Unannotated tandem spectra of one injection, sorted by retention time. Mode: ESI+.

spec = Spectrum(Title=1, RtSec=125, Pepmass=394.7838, mass=[175.119, 185.165, 198.124, 216.097, 226.119, 240.135, 258.109, 286.188, 302.670, 303.213, 305.161, 305.830, 323.172, 323.844, 324.177, 327.129, 345.140, 355.161, 379.201, 379.694, 380.194, 388.205], I=[38, 59, 53, 32, 57, 45, 27, 59, 26, 45, 31, 50, 32, 32, 27, 28, 31, 57, 63, 100, 46, 36])

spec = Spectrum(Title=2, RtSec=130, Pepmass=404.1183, mass=[175.119, 185.166, 198.124, 226.119, 230.114, 241.083, 258.109, 297.166, 301.162, 333.176, 338.144, 338.681, 355.159, 372.195, 372.683, 373.182, 384.694, 390.208, 393.698, 394.892, 395.228, 402.209], I=[27, 42, 26, 77, 22, 20, 27, 34, 19, 27, 20, 18, 41, 24, 35, 20, 35, 27, 30, 69, 30, 100])

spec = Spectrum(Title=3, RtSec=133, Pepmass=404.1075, mass=[175.121, 185.164, 198.124, 226.119, 230.114, 297.169, 301.161, 333.177, 337.214, 337.942, 338.183, 344.223, 344.723, 345.144, 347.858, 355.163, 390.211, 393.205, 393.698, 394.893, 395.227, 402.209], I=[34, 40, 38, 63, 28, 28, 36, 28, 39, 30, 27, 95, 34, 33, 28, 38, 29, 33, 27, 44, 29, 100])

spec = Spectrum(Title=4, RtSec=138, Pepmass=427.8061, mass=[185.166, 198.124, 226.119, 258.108, 318.170, 324.841, 327.130, 335.196, 355.162, 356.856, 369.871, 403.895, 404.227, 418.239], I=[70, 57, 100, 37, 74, 50, 47, 42, 56, 51, 62, 69, 67, 98])

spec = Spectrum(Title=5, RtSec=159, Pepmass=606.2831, mass=[357.224, 400.265, 426.247, 455.768, 474.240, 504.741, 513.277, 521.791, 524.194, 527.290, 548.302, 549.798, 550.244, 557.309, 557.813, 558.310, 558.816, 562.263, 562.755, 597.772, 598.272, 606.284], I=[14, 16, 12, 8, 21, 9, 9, 12, 17, 10, 12, 8, 8, 100, 55, 16, 10, 11, 8, 22, 16, 82])

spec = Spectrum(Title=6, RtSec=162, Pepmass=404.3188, mass=[164.997, 195.005, 213.016, 214.021, 215.022, 230.140, 260.178, 269.080, 317.168, 323.197, 324.986, 343.211, 347.698, 358.203, 362.202, 371.222], I=[4, 8, 100, 8, 6, 8, 6, 10, 6, 11, 6, 6, 6, 7, 8, 5])

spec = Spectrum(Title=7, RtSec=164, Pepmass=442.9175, mass=[183.150, 197.147, 257.186, 279.135, 284.202, 292.203, 292.703, 316.162, 328.195, 328.697, 329.198, 347.684, 385.725, 386.228, 398.243, 423.986, 424.238, 424.487, 425.727, 434.232, 434.734, 435.234], I=[15, 11, 10, 8, 8, 49, 27, 9, 100, 31, 14, 12, 17, 11, 13, 22, 21, 15, 8, 20, 18, 7])

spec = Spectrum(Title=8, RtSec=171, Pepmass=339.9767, mass=[185.104, 225.174, 261.124, 279.689, 298.186, 303.145, 304.149, 314.679, 320.172, 321.176], I=[11, 5, 16, 5, 4, 100, 11, 9, 54, 6])

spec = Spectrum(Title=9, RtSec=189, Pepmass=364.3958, mass=[185.105, 187.108, 188.110, 196.144, 211.155, 225.172, 228.172, 253.166, 254.168, 257.180, 270.192, 271.194, 279.180, 296.170, 312.201, 324.238, 329.230, 335.204, 339.211, 341.265, 352.236, 353.236], I=[4, 23, 4, 3, 7, 3, 4, 100, 18, 3, 33, 7, 4, 4, 5, 7, 7, 3, 5, 14, 10, 3])

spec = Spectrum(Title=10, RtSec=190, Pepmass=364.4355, mass=[185.104, 187.109, 211.153, 225.170, 253.166, 254.169, 270.193, 271.195, 312.203, 315.699, 329.227, 341.266, 342.267, 352.234], I=[8, 24, 6, 6, 100, 20, 39, 16, 7, 5, 7, 8, 5, 14])

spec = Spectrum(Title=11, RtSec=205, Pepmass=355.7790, mass=[157.134, 169.134, 170.136, 172.108, 175.120, 184.108, 185.130, 197.128, 209.092, 215.114, 226.118, 232.140, 243.144, 269.160, 311.173, 312.167, 313.168, 329.193, 330.196, 335.715, 340.859, 341.191], I=[15, 18, 10, 12, 20, 12, 15, 30, 39, 13, 48, 11, 23, 17, 12, 100, 14, 87, 27, 19, 31, 37])

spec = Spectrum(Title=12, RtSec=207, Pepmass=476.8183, mass=[197.129, 223.075, 226.118, 233.165, 234.167, 261.159, 355.164, 356.853, 357.191, 374.193, 402.210, 411.696, 420.714, 437.727, 442.219, 450.734, 451.235, 465.742, 469.737, 472.248], I=[14, 15, 12, 100, 22, 46, 13, 31, 14, 18, 14, 21, 14, 24, 20, 39, 17, 12, 20, 14])

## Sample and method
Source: Sorangium cellulosum
Instrument: maXis 4G
Extract: culture extract
Strain: So ceGT47
Medium: M medium
Method: SPL-MS2
Data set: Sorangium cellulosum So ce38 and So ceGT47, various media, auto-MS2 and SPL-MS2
